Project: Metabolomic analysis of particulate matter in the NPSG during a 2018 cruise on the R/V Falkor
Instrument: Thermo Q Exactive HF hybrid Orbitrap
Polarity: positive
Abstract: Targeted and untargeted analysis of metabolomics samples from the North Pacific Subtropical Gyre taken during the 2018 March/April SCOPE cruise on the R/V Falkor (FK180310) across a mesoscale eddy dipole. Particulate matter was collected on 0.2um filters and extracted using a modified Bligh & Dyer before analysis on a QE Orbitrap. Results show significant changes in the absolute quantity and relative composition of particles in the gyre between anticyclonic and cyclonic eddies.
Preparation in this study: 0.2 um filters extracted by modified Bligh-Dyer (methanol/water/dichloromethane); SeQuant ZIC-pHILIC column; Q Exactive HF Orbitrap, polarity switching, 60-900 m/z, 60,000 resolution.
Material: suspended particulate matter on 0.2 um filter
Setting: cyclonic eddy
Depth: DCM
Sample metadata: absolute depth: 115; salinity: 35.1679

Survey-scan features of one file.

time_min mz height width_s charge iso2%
12.83 231.116 3.9e4 8 - -
12.84 94.546 1.6e5 13 - -
12.84 83.050 3.9e4 18 - -
12.86 237.001 3.9e4 15 - -
12.86 390.212 3.5e4 17 - -
12.89 195.974 1.0e5 134 - -
12.89 179.143 3.9e4 15 - -
12.90 142.098 2.9e5 6 - -
12.90 113.071 2.9e5 5 - -
12.90 89.071 2.9e5 10 - -
12.90 140.082 2.8e5 9 - -
12.90 102.067 2.8e5 5 - -
12.90 109.076 2.6e5 6 - -
12.90 128.082 2.4e5 4 - -
12.90 127.087 2.4e5 9 - -
12.90 169.108 2.4e5 6 - -
12.90 117.066 2.2e5 6 - -
12.90 122.072 2.2e5 9 - -
12.90 115.087 2.1e5 5 - -
12.90 154.098 2.1e5 6 - -
12.90 73.077 2.0e5 6 - -
12.90 128.118 1.9e5 5 - -
12.90 157.108 1.8e5 6 - -
12.90 117.103 1.8e5 8 - -
12.90 100.087 1.7e5 8 - -
12.90 155.093 1.7e5 6 - -
12.90 152.118 1.6e5 6 - -
12.90 156.113 1.6e5 6 - -
12.90 162.929 1.6e5 6 - -
12.90 139.098 1.5e5 6 - -
12.90 146.092 1.5e5 6 - -
12.90 168.113 1.5e5 6 - -
12.90 99.092 1.4e5 6 - -
12.90 138.103 1.4e5 10 - -
12.90 150.103 1.4e5 6 - -
12.90 144.113 1.3e5 6 - -
12.90 116.082 1.3e5 6 - -
12.90 114.066 1.3e5 6 - -
12.90 136.087 1.3e5 8 - -
12.90 151.098 1.2e5 5 - -
12.90 101.108 1.2e5 11 - -
12.90 100.051 1.2e5 7 - -
12.90 171.124 1.1e5 6 - -
12.90 244.935 1.1e5 6 - -
12.90 167.093 1.1e5 8 - -
12.90 143.082 1.1e5 7 - -
12.90 141.066 9.0e4 6 - -
12.90 144.077 8.7e4 8 - -
12.90 141.077 7.4e4 7 - -
12.90 127.050 7.1e4 11 - -
12.90 139.087 5.9e4 10 - -
12.90 149.082 5.8e4 17 - -
12.90 163.098 5.1e4 6 - -
12.92 60.058 6.7e4 5 - -
12.93 138.066 7.0e4 9 - -
12.95 118.035 6.1e4 163 - -
12.95 113.096 5.1e4 8 - -
12.95 222.149 4.7e4 30 - -
12.95 337.205 4.0e4 27 - -
12.95 185.154 3.8e4 11 - -
12.96 173.117 4.0e4 9 - -
12.96 122.105 3.4e4 6 - -
12.98 282.970 8.2e4 7 - -
12.98 112.051 4.7e4 75 - -
12.98 332.170 4.0e4 9 - -
12.99 223.945 1.0e5 5 - -
12.99 226.976 7.8e4 13 - -
12.99 192.138 3.4e4 5 - -
13.01 240.957 1.0e5 5 - -
13.01 369.050 9.8e4 29 - -
13.01 242.977 9.3e4 8 - -
13.01 473.958 7.8e4 6 - -
13.01 258.955 7.4e4 6 - -
13.01 212.212 5.4e4 133 - -
13.01 228.159 4.6e4 15 - -
13.02 286.001 5.2e4 6 - -
13.02 313.164 4.3e4 7 - -
13.05 94.546 2.2e5 16 - -
13.05 386.931 5.6e4 10 - -
13.05 311.185 5.1e4 34 - -
13.05 199.133 4.6e4 19 - -
13.07 261.005 1.1e5 47 - -
13.07 103.956 8.3e4 639 - -
13.07 283.283 5.3e4 46 - -
13.07 325.201 4.5e4 45 - -
13.07 226.107 4.0e4 23 - -
13.08 130.159 1.1e5 82 - -
13.08 137.060 4.1e4 5 - -
13.11 114.103 2.7e5 5 - -
13.11 103.087 2.4e5 6 - -
13.11 102.067 2.3e5 5 - -
13.11 372.926 2.3e5 5 - -
13.11 113.071 2.3e5 5 - -
13.11 240.906 1.9e5 5 - -
13.11 281.920 1.8e5 8 - -
13.11 73.077 1.7e5 5 - -
13.11 153.113 1.7e5 6 - -
13.11 475.836 1.6e5 5 - -
13.11 139.979 1.4e5 5 - -
13.11 117.066 1.4e5 6 - -
13.11 142.098 1.3e5 6 - -
13.11 117.102 1.2e5 7 - -
13.11 128.082 1.1e5 5 - -
13.11 115.087 1.1e5 7 - -
13.11 484.960 9.9e4 6 - -
13.11 101.108 9.7e4 7 - -
13.11 587.873 9.3e4 7 - -
13.11 151.098 8.6e4 5 - -
13.11 105.043 8.6e4 6 - -
13.11 99.092 7.5e4 6 - -
13.11 141.066 7.0e4 5 - -
13.11 817.856 6.9e4 13 - -
13.11 136.087 6.8e4 6 - -
13.11 105.066 6.1e4 6 - -
13.13 585.876 2.3e5 10 - -
13.13 700.869 2.3e5 9 - -
13.13 122.071 1.6e5 6 - -
13.13 827.947 1.6e5 9 - -
13.13 254.973 1.5e5 8 - -
13.13 103.051 1.5e5 35 - -
13.13 109.076 1.4e5 7 - -
13.13 815.862 1.4e5 10 - -
13.13 338.924 1.1e5 12 - -
13.13 714.949 1.1e5 8 - -
13.13 486.859 1.0e5 26 - -
13.13 120.957 8.6e4 6 - -
13.13 297.897 8.6e4 11 - -
13.13 412.891 8.3e4 9 - -
13.13 829.942 8.2e4 7 - -
13.13 355.887 8.2e4 8 - -
13.13 299.930 7.6e4 10 - -
13.13 369.967 7.3e4 5 - -
13.13 266.006 6.7e4 12 - -
13.13 716.844 6.4e4 5 - -
13.13 601.852 6.1e4 7 - -
13.16 94.546 2.6e5 29 - -
13.16 161.970 1.5e5 54 - -
13.17 599.955 1.3e5 8 - -
13.17 702.864 1.2e5 12 - -
13.17 369.943 7.9e4 22 - -
13.17 244.191 4.7e4 8 - -
13.19 131.070 4.8e4 8 - -
13.19 253.180 4.5e4 15 - -
13.20 60.058 1.1e5 34 - -
13.20 368.958 5.5e4 20 - -
13.20 84.012 4.6e4 6 - -
13.20 765.992 3.9e4 4 - -
13.22 135.032 1.4e5 27 - -
13.22 609.863 7.2e4 21 - -
13.23 223.005 1.8e5 55 - -
13.23 250.026 1.8e5 24 - -
13.23 134.027 1.5e5 25 - -
13.23 598.893 1.4e5 24 - -
13.23 134.025 1.3e5 27 - -
13.23 596.996 1.1e5 17 - -
13.23 577.973 1.0e5 18 - -
13.23 267.159 8.8e4 170 - -
13.23 535.507 7.5e4 12 - -
13.23 220.024 7.2e4 45 - -
13.23 579.871 6.7e4 15 - -
13.23 625.840 6.6e4 27 - -
13.23 239.018 6.0e4 43 - -
13.23 699.807 5.7e4 6 - -
13.23 177.054 4.9e4 21 - -
13.23 251.164 4.0e4 7 - -
13.25 460.983 2.8e5 19 - -
13.25 232.991 2.1e5 23 - -
13.25 469.918 1.9e5 25 - -
13.25 249.020 1.9e5 23 - -
13.25 766.493 1.6e5 11 - -
13.25 368.905 1.4e5 29 - -
13.25 345.989 1.4e5 18 - -
13.25 650.500 1.4e5 12 - -
13.25 826.885 1.3e5 23 - -
13.25 880.488 1.3e5 17 1 -
13.25 651.499 9.3e4 17 - -
13.25 421.902 9.2e4 45 - -
13.25 814.902 8.5e4 22 - -
13.25 690.970 7.0e4 20 - -
13.25 409.969 6.0e4 26 - -
13.25 874.445 5.9e4 7 - -
13.25 563.893 4.8e4 11 - -
13.26 351.932 2.5e5 34 - -
13.26 496.866 2.0e5 24 - -
13.26 765.494 1.9e5 14 - -
13.26 483.899 1.6e5 27 - -
13.26 252.965 1.6e5 35 - -
13.26 510.846 1.1e5 27 - -
13.26 335.964 7.3e4 36 - -
13.26 828.881 6.4e4 14 - -
13.26 391.284 5.1e4 10 - -
13.28 293.991 3.0e5 26 - -
13.28 364.013 1.7e5 18 - -
13.28 584.913 1.3e5 19 - -
13.28 310.952 1.3e5 25 - -
13.28 713.888 1.2e5 23 - -
13.28 336.001 1.0e5 37 - -
13.28 464.877 9.0e4 28 - -
13.28 461.928 7.1e4 41 - -
13.28 192.102 6.4e4 13 - -
13.28 535.895 6.1e4 14 - -
13.28 678.887 5.2e4 18 - -
13.28 226.144 5.1e4 18 - -
13.28 683.830 4.7e4 12 - -
13.28 280.958 4.7e4 20 - -
13.28 227.337 4.2e4 15 - -
13.28 179.054 3.9e4 8 - -
13.29 448.899 3.0e5 19 1 30
13.29 236.985 2.3e5 28 - -
13.29 479.008 1.8e5 19 - -
13.29 370.939 1.5e5 20 - -
13.29 422.898 1.3e5 46 - -
13.29 369.955 1.0e5 23 - -
13.29 711.991 8.4e4 19 - -
13.29 551.873 7.5e4 22 - -
13.29 409.932 6.1e4 19 - -
13.29 297.170 6.0e4 23 - -
13.29 823.490 5.8e4 8 - -
13.29 316.175 5.0e4 9 - -
13.29 290.196 4.4e4 10 - -
13.29 174.112 4.3e4 15 - -
13.29 513.893 4.3e4 12 - -
13.31 420.901 2.8e5 46 - -
13.31 114.559 2.3e5 122 - -
13.31 495.869 1.3e5 27 - -
13.31 511.895 1.2e5 34 - -
13.31 477.906 7.7e4 45 - -
13.31 228.131 6.1e4 58 - -
13.31 295.988 5.9e4 26 - -
13.31 278.012 5.3e4 36 - -
13.31 263.994 5.0e4 18 - -
13.31 226.107 4.9e4 15 - -
13.31 374.932 4.8e4 12 - -
13.31 716.839 4.7e4 15 - -
13.31 497.866 4.5e4 10 - -
13.32 262.034 2.9e5 52 - -
13.32 111.039 1.8e5 46 - -
13.32 294.938 1.2e5 37 - -
13.32 261.997 1.0e5 53 - -
13.32 462.979 5.6e4 13 - -
13.32 179.981 5.5e4 23 - -
13.32 146.081 5.3e4 13 - -
13.32 273.133 5.3e4 15 - -
13.32 91.030 4.9e4 7 - -
13.32 175.112 4.3e4 12 - -
13.32 294.992 3.9e4 5 - -
13.34 147.117 5.5e4 14 - -
13.35 223.133 7.9e4 472 - -
13.35 140.107 5.3e4 12 - -
13.35 205.001 3.6e4 5 - -
13.37 225.148 5.2e4 17 - -
13.38 364.233 4.5e4 5 - -
13.38 183.138 4.3e4 12 - -
13.40 279.961 4.8e4 10 - -
13.41 122.547 1.6e5 77 - -
13.41 338.924 1.0e5 14 - -
13.41 599.955 6.6e4 5 - -
13.41 264.031 5.2e4 33 - -
13.41 817.856 5.0e4 5 - -
13.43 177.948 7.0e4 45 - -
13.43 167.143 4.5e4 8 - -
13.43 138.027 3.7e4 9 - -
13.46 177.091 3.6e4 8 - -
13.47 235.950 3.2e5 11 - -
13.47 95.061 3.0e5 4 - -
13.47 281.920 3.0e5 4 - -
13.47 401.869 3.0e5 6 - -
13.47 112.076 2.8e5 400 - -
13.47 89.071 2.6e5 4 - -
13.47 475.836 2.2e5 6 - -
13.47 125.082 2.2e5 96 - -
13.47 240.957 2.1e5 8 - -
13.47 131.082 2.1e5 4 - -
13.47 487.921 1.8e5 7 - -
13.47 166.098 1.8e5 4 - -
13.47 84.056 1.7e5 5 - -
13.47 101.108 1.7e5 6 - -
13.47 226.976 1.6e5 9 - -
13.47 152.082 1.3e5 5 - -
13.47 398.910 1.3e5 12 - -
13.47 297.897 1.3e5 12 - -
13.47 254.973 1.3e5 10 - -
13.47 120.957 1.3e5 7 - -
13.47 139.979 1.2e5 7 - -
13.47 96.081 1.1e5 156 - -
13.47 123.092 1.0e5 63 - -
13.47 105.043 9.1e4 8 - -
13.47 324.943 8.5e4 9 - -
13.47 371.865 7.0e4 8 - -
13.47 323.947 6.1e4 7 - -
13.47 355.887 6.0e4 10 - -
13.49 228.159 5.6e4 43 - -
13.49 280.958 4.0e4 6 - -
13.50 141.006 7.7e4 83 - -
13.52 299.930 7.0e4 18 - -
13.54 239.128 1.1e5 252 - -
13.54 251.985 1.1e5 60 - -
13.54 241.003 1.0e5 57 - -
13.54 397.914 7.8e4 29 - -
13.54 325.201 5.8e4 118 - -
13.54 140.107 5.4e4 9 - -
13.54 179.981 4.8e4 14 - -
13.54 225.123 4.6e4 7 - -
13.54 292.139 4.5e4 98 - -
13.54 290.269 4.5e4 21 - -
13.54 295.190 4.3e4 16 - -
13.55 199.097 1.4e5 354 - -
13.55 283.154 9.8e4 66 - -
13.55 237.149 9.5e4 81 - -
13.55 143.154 7.1e4 404 - -
13.55 247.025 6.0e4 11 - -
13.55 386.931 5.7e4 34 - -
13.55 226.107 4.8e4 10 - -
13.55 369.050 4.4e4 6 - -
13.55 223.096 4.2e4 6 - -
13.57 384.934 1.4e5 47 - -
13.57 188.128 1.3e5 562 - -
13.57 168.102 7.5e4 359 - -
13.57 220.970 5.7e4 45 - -
13.57 224.128 5.3e4 145 - -
13.57 149.133 4.3e4 9 - -
13.58 105.070 9.8e4 532 - -
13.58 194.085 8.0e4 315 - -
13.58 177.127 7.4e4 236 - -
13.58 161.096 6.6e4 411 - -
13.58 212.212 6.5e4 174 - -
13.58 379.938 6.4e4 45 - -
13.58 147.117 5.8e4 213 - -
13.58 106.066 4.8e4 41 - -
13.58 87.045 4.3e4 6 - -
13.58 222.149 3.9e4 6 - -
13.60 283.283 6.6e4 59 - -
13.60 112.084 3.7e4 11 - -
13.61 253.180 5.1e4 17 - -
13.61 182.045 4.5e4 38 - -
13.61 207.138 4.3e4 33 - -
13.61 385.935 4.3e4 16 - -
13.63 102.067 2.8e5 6 - -
13.63 113.071 2.6e5 4 - -
13.63 89.071 2.4e5 4 - -
13.63 69.045 1.6e5 638 - -
13.63 94.547 1.4e5 23 - -
13.63 167.071 8.4e4 54 - -
13.63 152.082 7.6e4 48 - -
13.63 306.155 6.1e4 170 - -
13.64 135.081 9.9e4 232 - -
13.64 198.149 6.4e4 197 - -
13.64 436.879 5.4e4 36 - -
13.66 363.960 8.5e4 62 - -
13.66 167.154 8.3e4 651 - -
13.67 145.986 1.6e5 640 - -
13.67 225.112 1.3e5 375 - -
13.67 192.102 5.5e4 105 - -
13.67 278.211 3.6e4 5 - -
13.69 297.170 5.9e4 154 - -
13.69 310.310 4.3e4 17 - -
13.71 153.127 4.4e4 5 - -
13.72 170.089 7.1e4 222 - -
13.74 299.981 1.2e5 63 - -
13.74 279.159 4.7e4 16 - -
13.75 211.133 2.3e5 542 - -
13.75 284.004 1.9e5 40 - -
13.75 141.091 1.9e5 544 - -
13.75 213.112 1.2e5 298 - -
13.75 181.086 1.1e5 351 - -
13.75 271.154 8.5e4 395 - -
13.75 187.097 8.4e4 317 - -
13.75 245.138 6.7e4 73 - -
13.75 121.065 6.2e4 181 - -
13.75 341.196 6.1e4 158 - -
13.75 163.075 6.1e4 291 - -
13.75 400.912 5.1e4 12 - -
13.75 360.201 4.7e4 77 - -
13.75 223.096 4.5e4 12 - -
13.77 197.154 7.6e4 525 - -
13.77 258.134 6.9e4 48 - -
13.77 251.128 6.1e4 308 - -
13.77 167.143 4.8e4 4 - -
13.77 214.107 4.6e4 15 - -
13.77 179.143 4.5e4 5 - -
13.80 240.957 3.0e5 4 - -
13.80 281.920 2.5e5 5 - -
13.80 85.077 1.9e5 4 - -
13.80 103.087 1.6e5 4 - -
13.80 163.033 1.5e5 4 - -
13.80 102.067 1.4e5 3 - -
13.80 324.943 9.6e4 5 - -
13.81 179.010 1.6e5 6 - -
13.81 242.990 9.5e4 4 - -
13.81 266.006 8.8e4 7 - -
13.81 163.112 7.3e4 137 - -
13.81 133.101 6.5e4 449 - -
13.81 199.133 5.4e4 319 - -
13.81 287.149 5.0e4 18 - -
13.81 105.066 4.6e4 26 - -
13.83 167.107 1.6e5 320 - -
13.83 195.138 1.4e5 528 - -
13.83 228.196 1.4e5 414 - -
13.83 473.958 1.3e5 20 - -
13.83 243.123 1.2e5 82 - -
